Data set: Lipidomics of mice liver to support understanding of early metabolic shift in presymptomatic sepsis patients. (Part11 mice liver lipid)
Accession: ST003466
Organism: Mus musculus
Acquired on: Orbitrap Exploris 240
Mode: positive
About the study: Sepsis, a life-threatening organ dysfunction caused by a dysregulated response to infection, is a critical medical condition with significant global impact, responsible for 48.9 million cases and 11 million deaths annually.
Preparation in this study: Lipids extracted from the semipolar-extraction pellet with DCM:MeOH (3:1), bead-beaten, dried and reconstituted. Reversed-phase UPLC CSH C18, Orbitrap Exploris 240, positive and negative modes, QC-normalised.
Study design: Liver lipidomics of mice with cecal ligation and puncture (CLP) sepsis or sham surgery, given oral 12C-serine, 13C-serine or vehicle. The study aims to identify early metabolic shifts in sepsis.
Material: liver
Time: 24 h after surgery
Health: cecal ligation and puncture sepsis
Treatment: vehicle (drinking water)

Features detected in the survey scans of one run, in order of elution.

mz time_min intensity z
355.070 3.42 3.2e5 1
282.905 3.42 2.9e5 -
299.062 3.42 2.2e5 1
656.227 3.43 8.3e5 1
593.158 3.43 4.9e5 1
431.068 3.43 4.0e5 1
633.148 3.43 2.4e5 1
649.124 3.43 2.1e5 1
670.242 3.43 2.1e5 1
506.209 3.43 2.0e5 1
684.258 3.43 1.8e5 1
538.145 3.45 1.0e6 1
630.172 3.45 4.6e5 1
521.118 3.45 3.7e5 1
658.202 3.46 3.9e5 1
512.467 3.50 1.8e5 1
546.407 3.55 6.6e5 1
368.425 3.55 4.9e5 1
473.318 3.55 4.9e5 1
518.375 3.55 2.4e5 -
566.176 3.56 1.6e6 1
223.064 3.56 2.4e5 -
503.108 3.56 1.9e5 1
299.062 3.57 4.9e5 1
360.362 3.57 4.3e5 -
580.192 3.57 2.6e5 1
584.451 3.57 2.3e5 1
297.082 3.57 2.1e5 1
478.178 3.60 4.1e5 1
355.070 3.60 3.8e5 1
645.434 3.60 2.7e5 1
640.479 3.60 2.6e5 1
723.588 3.62 1.8e6 1
362.298 3.62 1.0e6 2
562.402 3.65 3.0e5 1
497.258 3.67 3.3e5 -
838.559 3.67 2.5e5 1
518.376 3.68 1.1e6 1
481.284 3.68 7.0e5 1
502.345 3.68 3.3e5 -
407.316 3.68 2.5e5 -
701.527 3.69 1.9e5 -
225.043 3.72 1.1e6 -
297.083 3.73 1.9e6 -
359.028 3.73 1.8e6 -
884.544 3.73 1.1e6 -
356.070 3.73 1.0e6 -
227.451 3.73 9.4e5 -
519.139 3.73 7.5e5 -
729.225 3.74 1.8e6 -
716.229 3.74 1.8e6 1
299.062 3.74 1.5e6 -
746.222 3.74 9.3e5 -
790.558 3.74 7.1e5 -
288.922 3.74 6.8e5 -
649.123 3.76 1.2e6 -
743.241 3.76 6.3e5 -
629.195 3.77 1.9e6 1
656.227 3.78 1.7e6 1
635.149 3.78 4.5e5 -
670.242 3.79 3.1e5 -
640.479 3.80 3.5e5 -
791.562 3.80 2.6e5 1
232.928 3.80 2.3e5 -
438.379 3.80 2.1e5 -
720.539 3.80 1.9e5 -
484.384 3.80 1.8e5 -
228.105 3.81 1.8e5 -
572.421 3.82 5.9e5 -
354.409 3.83 4.6e5 1
499.334 3.83 3.4e5 1
274.274 3.83 1.7e5 -
774.564 3.89 3.4e5 1
340.394 3.91 9.2e5 1
360.324 3.91 2.7e5 1
624.520 3.92 3.0e5 1
675.677 3.92 2.2e5 -
860.544 3.92 2.0e5 1
688.162 3.94 1.4e6 1
638.463 3.96 1.7e5 1
282.905 3.98 3.1e5 -
668.509 4.01 1.8e5 1
645.435 4.01 1.7e5 1
586.439 4.02 4.3e5 1
513.349 4.02 4.0e5 1
822.147 4.02 3.4e5 1
371.240 4.02 2.9e5 1
669.154 4.02 2.8e5 1
733.224 4.02 2.7e5 -
760.255 4.02 2.5e5 1
732.221 4.03 3.5e5 -
734.222 4.03 2.2e5 1
709.147 4.03 1.9e5 1
836.544 4.06 1.1e6 1
819.517 4.08 2.0e5 1
852.230 4.09 3.0e5 1
297.279 4.10 1.8e6 1
595.137 4.10 7.5e5 1
606.476 4.10 6.9e5 1
730.245 4.10 5.9e5 1
265.253 4.10 4.6e5 1
505.086 4.10 3.1e5 1
419.316 4.10 1.8e5 -
312.326 4.11 6.6e5 1
445.120 4.11 2.7e5 1
707.169 4.11 2.3e5 1
685.185 4.11 2.0e5 1
723.143 4.11 2.0e5 1
577.126 4.11 1.9e5 1
783.592 4.11 1.8e5 -
568.458 4.12 2.2e5 1
624.255 4.14 1.1e6 1
617.153 4.14 2.9e5 1
638.271 4.14 2.0e5 1
503.107 4.15 1.9e5 1
503.887 4.17 1.3e6 2
1006.769 4.17 3.5e5 1
823.148 4.18 2.2e5 -
822.147 4.18 2.1e5 -
824.146 4.18 1.9e5 1
642.211 4.19 3.7e5 1
685.187 4.24 1.7e5 1
730.245 4.25 4.1e5 -
731.246 4.25 3.1e5 1
758.276 4.25 1.8e5 1
812.544 4.28 1.7e5 1
572.436 4.32 1.7e5 1
698.498 4.33 2.6e5 1
726.531 4.34 5.8e5 1
670.468 4.34 4.9e5 1
822.147 4.36 3.5e5 1
818.242 4.37 2.2e5 1
790.212 4.38 1.4e6 1
783.110 4.39 5.2e5 1
503.887 4.39 5.2e5 2
804.227 4.39 4.1e5 -
805.228 4.39 3.5e5 1
727.143 4.39 1.7e5 -
667.176 4.40 3.1e5 1
788.543 4.42 4.9e5 1
771.517 4.42 1.6e5 1
371.101 4.44 1.4e6 1
445.120 4.44 5.2e5 1
580.228 4.44 4.7e5 1
422.399 4.48 5.8e5 1
620.492 4.49 2.2e5 1
842.578 4.49 2.1e5 -
843.600 4.50 7.1e5 1
857.615 4.50 5.0e5 1
806.507 4.50 2.3e5 1
376.313 4.53 1.0e6 2
751.619 4.53 1.0e6 1
823.605 4.54 2.5e5 1
595.137 4.55 1.1e6 1
640.195 4.55 6.7e5 1
297.082 4.55 1.7e5 -
299.062 4.55 1.7e5 -
778.539 4.58 3.3e5 1
554.442 4.59 1.5e6 1
658.439 4.59 3.8e5 1
585.349 4.59 1.9e5 1
694.525 4.69 1.9e5 -
580.228 4.70 4.6e5 -
350.892 4.70 3.3e5 -
214.918 4.70 2.8e5 -
222.113 4.70 2.1e5 -
227.452 4.72 5.0e5 -
445.120 4.73 1.6e6 -
355.070 4.74 1.8e6 1
503.107 4.74 1.2e6 -
446.121 4.74 8.5e5 -
429.088 4.74 8.0e5 -
268.978 4.74 6.4e5 -
285.010 4.74 6.2e5 -
519.139 4.74 5.1e5 -
308.026 4.74 4.6e5 -
790.247 4.75 2.1e6 1
782.186 4.75 2.0e6 -
803.245 4.75 1.8e6 -
778.156 4.75 1.7e6 -
783.185 4.75 1.7e6 1
371.101 4.75 1.6e6 -
299.062 4.75 1.6e6 -
359.029 4.75 1.0e6 -
389.112 4.75 9.9e5 -
227.449 4.75 9.4e5 -
778.325 4.77 1.5e6 -
828.554 4.77 1.2e6 -
225.043 4.77 7.0e5 -
203.086 4.78 1.9e6 -
699.504 4.80 6.1e5 -
702.213 4.81 4.6e5 -
836.958 4.82 2.6e5 -
554.196 4.84 4.9e5 1
350.892 4.84 2.9e5 -
214.918 4.84 2.5e5 -
372.102 4.84 2.2e5 -
573.126 4.84 1.7e5 1
751.619 4.85 8.7e5 1
376.313 4.85 6.5e5 2
